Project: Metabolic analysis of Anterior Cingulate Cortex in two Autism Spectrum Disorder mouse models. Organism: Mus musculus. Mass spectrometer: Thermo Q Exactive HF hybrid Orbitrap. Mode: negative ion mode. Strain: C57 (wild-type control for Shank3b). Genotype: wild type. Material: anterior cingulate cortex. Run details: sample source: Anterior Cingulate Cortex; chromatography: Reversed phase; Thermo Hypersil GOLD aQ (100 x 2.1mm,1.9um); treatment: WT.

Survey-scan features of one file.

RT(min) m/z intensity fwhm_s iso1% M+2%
14.37 472.211 2.0e5 15 - -
14.37 506.139 1.6e5 30 - -
14.37 134.993 1.5e5 25 - -
14.37 439.237 1.5e5 19 - -
14.37 421.240 1.4e5 21 - -
14.37 749.533 1.2e5 7 - -
14.38 599.418 5.6e5 5 45 -
14.38 354.245 5.3e5 5 - -
14.38 430.159 2.5e5 25 - -
14.38 377.143 2.4e5 4 - -
14.38 359.221 1.7e5 4 - -
14.38 313.239 1.4e5 5 - -
14.38 116.906 1.3e5 26 - -
14.40 200.990 2.7e5 25 - -
14.40 478.295 2.6e5 6 - -
14.40 520.269 1.9e5 5 - -
14.40 446.241 1.7e5 36 - -
14.40 519.157 1.7e5 19 - -
14.40 490.126 1.4e5 36 - -
14.40 481.174 1.2e5 7 - -
14.41 360.255 1.2e6 5 - -
14.41 269.213 9.5e5 5 19 -
14.41 507.274 9.4e5 4 - -
14.41 387.148 6.3e5 35 30 -
14.41 449.329 5.4e5 5 27 -
14.41 285.244 4.5e5 5 - -
14.41 487.255 2.8e5 34 - -
14.41 386.152 1.7e5 36 - -
14.41 769.379 1.4e5 5 - -
14.41 238.038 1.2e5 5 - -
14.43 383.292 5.7e5 4 - -
14.43 488.251 3.9e5 36 - -
14.43 305.216 3.5e5 22 - -
14.43 464.129 2.2e5 22 - -
14.43 642.220 2.2e5 5 - -
14.43 374.240 1.6e5 8 - -
14.43 115.926 1.5e5 5 - -
14.43 462.255 1.4e5 32 - -
14.43 565.232 1.1e5 7 - -
14.44 1049.567 1.2e6 4 68 -
14.44 624.206 9.4e5 6 36 -
14.44 131.070 8.8e5 6 - -
14.44 606.283 8.7e5 5 37 -
14.44 381.192 7.4e5 34 - -
14.44 506.350 5.4e5 5 - -
14.44 924.457 3.5e5 5 - -
14.44 154.948 3.5e5 12 - -
14.44 131.074 3.4e5 6 - -
14.44 641.220 3.2e5 4 - -
14.44 509.133 3.1e5 19 - -
14.44 131.321 2.6e5 5 - -
14.44 167.019 2.2e5 20 - -
14.44 193.016 1.9e5 29 - -
14.44 245.195 1.8e5 12 - -
14.44 429.198 1.7e5 7 - -
14.46 414.188 8.5e5 23 - -
14.46 1025.566 6.5e5 5 69 -
14.46 168.964 6.0e5 19 - -
14.46 444.244 5.5e5 30 - -
14.46 524.062 5.4e5 6 - -
14.46 578.327 5.4e5 5 39 -
14.46 325.275 2.8e5 5 - -
14.46 431.318 2.7e5 3 - -
14.46 736.264 2.1e5 6 - -
14.46 445.174 1.9e5 19 - -
14.46 480.142 1.8e5 20 - -
14.46 115.916 1.6e5 9 - -
14.46 546.262 1.5e5 4 - -
14.46 439.183 1.3e5 10 - -
14.46 498.221 1.3e5 7 - -
14.46 478.145 1.2e5 20 - -
14.48 388.287 7.1e5 5 - -
14.48 435.134 6.4e5 21 27 -
14.48 353.143 6.2e5 5 - -
14.48 409.246 5.3e5 30 - -
14.48 381.243 4.8e5 50 - -
14.48 600.205 4.5e5 4 - -
14.48 125.070 4.2e5 5 - -
14.48 639.399 4.1e5 15 - -
14.48 582.282 3.3e5 4 - -
14.48 182.979 2.8e5 22 - -
14.48 619.447 2.5e5 6 - -
14.48 381.251 2.4e5 19 - -
14.48 397.170 2.3e5 4 - -
14.48 747.520 2.1e5 18 - -
14.48 499.219 1.8e5 16 - -
14.48 321.089 1.8e5 6 - -
14.48 132.901 1.7e5 131 - -
14.48 536.237 1.6e5 19 - -
14.48 508.136 1.6e5 19 - -
14.48 847.628 1.4e5 28 - -
14.48 250.145 1.2e5 7 - -
14.49 359.242 1.1e6 5 - -
14.49 315.235 7.3e5 7 - -
14.49 820.553 6.8e5 5 - -
14.49 108.997 6.0e5 33 - -
14.49 429.180 5.4e5 5 - -
14.49 430.179 5.2e5 5 - -
14.49 311.206 5.0e5 6 - -
14.49 552.311 4.3e5 7 - -
14.49 412.345 3.3e5 6 - -
14.49 415.182 3.2e5 29 - -
14.49 612.332 2.9e5 4 - -
14.49 864.487 2.9e5 6 - -
14.49 1067.610 2.4e5 4 - -
14.49 186.974 2.0e5 9 - -
14.49 818.592 1.8e5 19 - -
14.49 252.002 1.7e5 4 - -
14.51 589.434 1.1e6 5 49 -
14.51 476.279 9.7e5 6 - -
14.51 358.246 4.9e5 5 - -
14.51 471.210 4.2e5 40 - -
14.51 840.487 3.5e5 4 - -
14.51 115.943 3.3e5 19 - -
14.51 392.235 3.2e5 18 - -
14.51 608.322 2.6e5 4 - -
14.51 685.350 2.3e5 15 - -
14.51 431.176 2.2e5 4 - -
14.51 774.537 1.3e5 9 - -
14.52 528.311 8.5e5 4 - -
14.52 463.227 7.5e5 4 - -
14.52 421.204 5.3e5 5 - -
14.52 285.244 4.8e5 7 - -
14.52 679.409 4.4e5 4 - -
14.52 547.405 3.6e5 9 - -
14.52 324.193 3.5e5 14 - -
14.52 618.343 3.1e5 4 - -
14.52 323.198 2.8e5 17 - -
14.52 467.122 2.8e5 25 - -
14.52 425.220 2.5e5 29 - -
14.52 375.237 2.2e5 18 - -
14.52 537.235 1.6e5 21 - -
14.54 347.244 7.3e5 22 - -
14.54 381.186 6.0e5 45 - -
14.54 291.234 5.0e5 4 - -
14.54 626.383 3.8e5 24 - -
14.54 367.232 3.0e5 4 - -
14.54 817.581 2.3e5 8 - -
14.55 894.568 7.6e5 4 - -
14.55 598.310 3.7e5 3 - -
14.55 353.217 3.2e5 8 - -
14.56 473.208 1.1e6 21 - -
14.56 1040.636 9.3e5 3 - -
14.56 773.415 6.7e5 3 - -
14.56 380.218 6.2e5 17 - -
14.58 692.445 1.1e6 3 - -
14.58 722.515 1.0e6 14 63 -
14.58 1041.633 1.0e6 3 - -
14.58 721.473 1.0e6 3 - -
14.58 431.265 8.0e5 4 - -
14.58 772.416 7.7e5 3 - -
14.58 347.260 1.2e6 3 - -
14.58 772.531 1.2e6 16 - -
14.58 496.269 1.0e6 4 - -
14.58 615.464 1.0e6 5 - -
14.58 953.622 9.6e5 3 65 -
14.58 281.228 9.3e5 3 - -
14.58 747.470 9.3e5 4 - -
14.58 552.295 9.0e5 3 - -
14.58 297.223 8.8e5 4 - -
14.58 461.251 8.5e5 3 - -
14.58 249.187 8.3e5 5 - -
14.58 381.081 8.2e5 10 - -
14.58 449.219 7.9e5 5 - -
14.58 325.186 7.1e5 5 - -
14.58 418.232 6.5e5 8 - -
14.60 101.934 6.7e5 22 - -
14.60 205.087 5.4e5 6 - -
14.61 223.029 1.1e6 4 - -
14.61 478.214 9.6e5 10 - -
14.61 563.419 8.9e5 3 - -
14.61 822.568 7.5e5 3 - -
14.61 239.060 6.1e5 4 - -
14.61 191.072 5.5e5 14 - -
14.61 591.464 9.2e5 6 - -
14.63 697.474 1.0e6 5 - -
14.63 285.223 9.2e5 3 - -
14.63 156.363 8.6e5 6 - -
14.63 698.477 8.2e5 4 - -
14.63 204.091 7.7e5 9 - -
14.63 231.212 7.5e5 4 - -
14.63 156.610 5.8e5 5 - -
14.63 232.048 4.8e5 4 - -
14.64 479.212 1.1e6 8 - -
14.64 723.471 1.1e6 6 - -
14.64 725.415 9.3e5 5 - -
14.64 690.399 8.4e5 5 - -
14.65 479.142 1.1e6 7 - -
14.65 299.583 8.5e5 5 - -
14.65 481.192 8.1e5 5 - -
14.65 302.636 7.6e5 5 - -
14.65 168.963 6.6e5 6 - -
14.65 455.211 5.9e5 6 - -
14.65 722.475 5.2e5 8 - -
14.65 101.140 3.7e5 9 - -
14.68 357.170 1.0e6 12 - -
14.68 466.126 7.0e5 4 - -
14.68 840.578 6.9e5 10 - -
14.68 827.645 5.3e5 2 - -
14.69 502.295 1.1e6 3 - -
